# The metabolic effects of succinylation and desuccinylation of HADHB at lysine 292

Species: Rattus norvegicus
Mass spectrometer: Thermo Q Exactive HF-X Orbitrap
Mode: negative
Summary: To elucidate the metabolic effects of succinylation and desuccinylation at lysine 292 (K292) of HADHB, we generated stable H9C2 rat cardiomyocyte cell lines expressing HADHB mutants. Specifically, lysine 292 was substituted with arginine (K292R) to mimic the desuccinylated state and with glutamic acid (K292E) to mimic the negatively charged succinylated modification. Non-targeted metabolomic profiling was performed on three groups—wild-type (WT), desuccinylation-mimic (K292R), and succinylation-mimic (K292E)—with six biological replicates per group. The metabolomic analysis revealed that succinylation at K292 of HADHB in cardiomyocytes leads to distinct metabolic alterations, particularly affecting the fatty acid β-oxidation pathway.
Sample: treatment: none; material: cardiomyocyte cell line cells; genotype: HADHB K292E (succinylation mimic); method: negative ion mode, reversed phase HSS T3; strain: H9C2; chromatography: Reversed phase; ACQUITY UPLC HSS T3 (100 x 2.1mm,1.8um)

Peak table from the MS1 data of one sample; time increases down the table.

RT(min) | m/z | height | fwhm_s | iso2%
3.84 | 177.0550 | 8.5e5 | 14 | -
3.84 | 204.0661 | 5.2e5 | 6 | -
3.84 | 155.0454 | 5.1e5 | 8 | -
3.84 | 424.1539 | 5.1e5 | 5 | -
3.84 | 189.0331 | 4.0e5 | 6 | -
3.85 | 288.1270 | 7.2e5 | 5 | -
3.85 | 193.0860 | 5.8e5 | 9 | -
3.85 | 468.0934 | 4.9e5 | 11 | -
3.85 | 273.4744 | 4.6e5 | 31 | -
3.85 | 120.0444 | 3.9e5 | 14 | -
3.85 | 253.1060 | 3.8e5 | 51 | -
3.85 | 199.8044 | 3.7e5 | 29 | -
3.86 | 96.9776 | 6.0e5 | 5 | -
3.86 | 299.0051 | 4.9e5 | 17 | -
3.86 | 500.1149 | 4.4e5 | 13 | -
3.88 | 151.0248 | 1.8e6 | 12 | -
3.88 | 123.0439 | 1.0e6 | 7 | -
3.90 | 200.1280 | 2.6e6 | 5 | -
3.90 | 261.1344 | 1.1e6 | 6 | -
3.90 | 294.4801 | 1.1e6 | 19 | -
3.90 | 466.0792 | 4.1e5 | 4 | -
3.90 | 154.0134 | 4.0e5 | 19 | -
3.91 | 131.0705 | 3.8e6 | 8 | -
3.91 | 258.1700 | 9.6e5 | 5 | -
3.91 | 345.0738 | 6.1e5 | 8 | -
3.91 | 324.0914 | 3.9e5 | 17 | -
3.93 | 371.0599 | 1.6e6 | 10 | -
3.93 | 239.0910 | 1.2e6 | 8 | -
3.93 | 158.0895 | 1.2e6 | 24 | -
3.93 | 229.1079 | 6.4e5 | 12 | -
3.94 | 494.1630 | 8.7e5 | 5 | -
3.94 | 197.1178 | 8.6e5 | 111 | -
3.94 | 309.1055 | 8.1e5 | 7 | -
3.94 | 389.1156 | 5.9e5 | 7 | -
3.95 | 530.1251 | 1.4e6 | 5 | -
3.95 | 405.0866 | 1.2e6 | 5 | -
3.95 | 343.0875 | 1.1e6 | 6 | -
3.95 | 558.2134 | 5.0e5 | 7 | -
3.95 | 242.1751 | 4.6e5 | 14 | -
3.95 | 529.9485 | 4.2e5 | 16 | -
3.96 | 101.0597 | 5.3e6 | 8 | -
3.96 | 237.0760 | 1.5e6 | 8 | -
3.96 | 201.0244 | 6.8e5 | 33 | -
3.96 | 231.1233 | 6.1e5 | 9 | -
3.96 | 365.0704 | 5.5e5 | 8 | -
3.96 | 667.2425 | 5.4e5 | 5 | -
3.96 | 134.0235 | 5.3e5 | 7 | -
3.96 | 225.0071 | 5.1e5 | 7 | -
3.96 | 182.0088 | 4.3e5 | 7 | -
3.96 | 126.9037 | 4.1e5 | 27 | -
3.96 | 570.1604 | 3.9e5 | 5 | -
3.96 | 427.0704 | 3.8e5 | 6 | -
3.98 | 217.0023 | 3.5e6 | 94 | -
3.98 | 432.1804 | 7.8e5 | 8 | -
3.98 | 244.1549 | 5.5e5 | 5 | -
3.98 | 96.9624 | 4.5e5 | 15 | -
3.98 | 644.8157 | 4.2e5 | 7 | -
3.99 | 357.1537 | 2.2e6 | 8 | -
3.99 | 179.0697 | 1.3e6 | 6 | -
3.99 | 375.0295 | 9.3e5 | 8 | -
3.99 | 411.0059 | 6.5e5 | 8 | -
3.99 | 225.1123 | 6.1e5 | 26 | -
3.99 | 213.1125 | 5.7e5 | 40 | -
3.99 | 160.8917 | 5.0e5 | 105 | -
3.99 | 473.0049 | 4.8e5 | 6 | -
3.99 | 313.4571 | 4.1e5 | 11 | -
4.00 | 333.1114 | 1.3e6 | 8 | -
4.00 | 211.0963 | 1.0e6 | 7 | -
4.00 | 359.1250 | 6.8e5 | 4 | -
4.00 | 208.0973 | 5.9e5 | 11 | -
4.00 | 523.9428 | 4.0e5 | 15 | -
4.00 | 215.1983 | 3.9e5 | 21 | -
4.00 | 242.2206 | 3.9e5 | 21 | -
4.01 | 236.9703 | 6.6e5 | 41 | -
4.01 | 112.9982 | 6.3e5 | 63 | -
4.01 | 303.1382 | 4.9e5 | 4 | -
4.01 | 335.1073 | 4.1e5 | 5 | -
4.01 | 233.9775 | 3.7e5 | 28 | -
4.03 | 297.1341 | 3.8e6 | 9 | -
4.03 | 313.0942 | 2.0e6 | 5 | -
4.03 | 628.3435 | 8.0e5 | 4 | -
4.03 | 141.0910 | 6.3e5 | 22 | -
4.03 | 195.1016 | 5.6e5 | 9 | -
4.03 | 213.1856 | 5.3e5 | 77 | -
4.03 | 177.0913 | 4.0e5 | 57 | -
4.03 | 153.0910 | 3.7e5 | 21 | -
4.05 | 210.9290 | 5.8e5 | 96 | -
4.06 | 880.8737 | 4.6e6 | 5 | -
4.06 | 547.9579 | 2.7e6 | 187 | -
4.06 | 241.2164 | 1.5e6 | 178 | -
4.06 | 189.1125 | 1.4e6 | 8 | -
4.06 | 315.1743 | 7.9e5 | 4 | -
4.06 | 602.2014 | 7.5e5 | 3 | -
4.08 | 297.0006 | 1.5e6 | 6 | -
4.08 | 157.0128 | 6.1e5 | 21 | -
4.08 | 227.0919 | 4.7e5 | 17 | -
4.09 | 238.9915 | 7.3e5 | 5 | -
4.09 | 249.0772 | 6.0e5 | 4 | -
4.09 | 209.0464 | 5.7e5 | 5 | -
4.10 | 317.0019 | 4.4e6 | 6 | -
4.10 | 292.9593 | 3.7e6 | 8 | -
4.10 | 248.9788 | 3.3e6 | 6 | -
4.10 | 300.9713 | 2.5e6 | 6 | -
4.10 | 354.9573 | 2.1e6 | 6 | -
4.10 | 90.0336 | 2.0e6 | 6 | -
4.10 | 294.9556 | 1.7e6 | 7 | -
4.10 | 360.9916 | 1.5e6 | 5 | -
4.10 | 249.9863 | 1.3e6 | 6 | -
4.10 | 316.9628 | 1.0e6 | 5 | -
4.10 | 147.0437 | 7.6e5 | 5 | -
4.10 | 221.0016 | 7.3e5 | 3 | -
4.10 | 466.1312 | 7.1e5 | 4 | -
4.10 | 163.0752 | 5.6e5 | 28 | -
4.12 | 558.9863 | 3.6e6 | 5 | -
4.12 | 314.9667 | 2.8e6 | 6 | -
4.12 | 219.0222 | 1.1e6 | 5 | -
4.12 | 341.9847 | 8.5e5 | 5 | -
4.12 | 122.0057 | 7.4e5 | 4 | -
4.13 | 242.0394 | 1.9e6 | 4 | -
4.13 | 150.0075 | 1.4e6 | 3 | -
4.13 | 250.9943 | 1.2e6 | 7 | -
4.13 | 106.9796 | 1.2e6 | 96 | -
4.13 | 580.9663 | 1.0e6 | 6 | -
4.13 | 398.9470 | 9.5e5 | 5 | -
4.13 | 269.2113 | 9.5e5 | 174 | -
4.13 | 250.1439 | 8.7e5 | 75 | -
4.13 | 268.9856 | 7.0e5 | 5 | -
4.14 | 169.0857 | 3.7e6 | 44 | -
4.14 | 239.0594 | 2.5e6 | 6 | -
4.14 | 203.0139 | 1.9e6 | 4 | -
4.14 | 229.0109 | 1.5e6 | 5 | -
4.15 | 331.1330 | 4.9e6 | 6 | -
4.15 | 125.0961 | 4.5e6 | 7 | -
4.15 | 99.0439 | 1.1e6 | 92 | -
4.16 | 384.0494 | 3.3e6 | 5 | -
4.16 | 149.0757 | 1.9e6 | 4 | -
4.16 | 256.1546 | 1.2e6 | 7 | -
4.18 | 82.0697 | 3.7e6 | 3 | -
4.18 | 209.0665 | 2.8e6 | 10 | -
4.18 | 428.0391 | 1.4e6 | 3 | -
4.18 | 244.9846 | 1.2e6 | 11 | -
4.19 | 224.0374 | 3.3e6 | 6 | -
4.19 | 144.0440 | 2.7e6 | 7 | -
4.19 | 89.0268 | 1.3e6 | 4 | -
4.20 | 126.4311 | 3.3e6 | 4 | -
4.20 | 125.6898 | 3.2e6 | 5 | -
4.20 | 186.0160 | 2.9e6 | 7 | -
4.20 | 486.1376 | 2.7e6 | 4 | -
4.20 | 274.1041 | 2.6e6 | 4 | -
4.20 | 238.0742 | 2.6e6 | 7 | -
4.20 | 163.0392 | 1.5e6 | 18 | -
4.20 | 300.0216 | 1.3e6 | 6 | -
4.20 | 357.1125 | 1.3e6 | 6 | -
4.21 | 124.0474 | 2.9e6 | 3 | -
4.21 | 222.0478 | 1.4e6 | 6 | -
4.21 | 142.0497 | 1.2e6 | 12 | -
4.23 | 454.1097 | 3.0e6 | 7 | -
4.23 | 179.0701 | 1.9e6 | 8 | -
4.23 | 243.1233 | 1.3e6 | 6 | -
4.23 | 152.0341 | 1.3e6 | 9 | -
4.23 | 93.0333 | 1.2e6 | 6 | -
4.23 | 106.9796 | 1.1e6 | 53 | -
4.24 | 270.0787 | 4.1e6 | 5 | -
4.24 | 203.0315 | 1.8e6 | 5 | -
4.24 | 237.0909 | 1.0e6 | 17 | -
4.24 | 122.0237 | 9.7e5 | 18 | -
4.25 | 414.1322 | 2.2e6 | 7 | -
4.25 | 284.0493 | 1.3e6 | 9 | -
4.25 | 151.0609 | 1.2e6 | 27 | -
4.26 | 288.1271 | 1.0e6 | 4 | -
4.26 | 290.0660 | 7.7e5 | 6 | -
4.28 | 276.9740 | 2.6e6 | 5 | -
4.28 | 197.0213 | 1.3e6 | 17 | -
4.28 | 233.0846 | 9.7e5 | 8 | -
4.28 | 354.0508 | 7.5e5 | 17 | -
4.28 | 201.1124 | 6.3e5 | 15 | -
4.28 | 97.0285 | 6.2e5 | 12 | -
4.28 | 95.0240 | 5.3e5 | 9 | -
4.29 | 302.1430 | 1.3e6 | 4 | -
4.29 | 225.1123 | 9.1e5 | 17 | -
4.29 | 197.0811 | 6.5e5 | 17 | -
4.29 | 180.9885 | 5.2e5 | 15 | -
4.29 | 164.8351 | 4.3e5 | 5 | -
4.30 | 155.0703 | 4.8e6 | 8 | -
4.30 | 227.0921 | 1.5e6 | 7 | -
4.30 | 252.4900 | 9.2e5 | 8 | -
4.30 | 372.1480 | 8.8e5 | 13 | -
4.30 | 283.4539 | 7.8e5 | 17 | -
4.31 | 277.0156 | 3.6e6 | 5 | 33
4.31 | 225.0074 | 1.5e6 | 5 | -
4.31 | 301.0584 | 9.7e5 | 5 | -
4.31 | 368.1051 | 8.7e5 | 3 | -
4.31 | 402.0099 | 7.3e5 | 8 | -
4.31 | 111.0803 | 6.9e5 | 7 | -
4.31 | 307.0801 | 3.9e5 | 5 | -
4.33 | 224.0268 | 3.0e6 | 5 | -
4.33 | 225.0245 | 2.1e6 | 5 | -
4.33 | 144.0653 | 7.3e5 | 16 | -
4.33 | 558.9008 | 6.5e5 | 14 | -
4.33 | 153.0910 | 6.2e5 | 6 | -
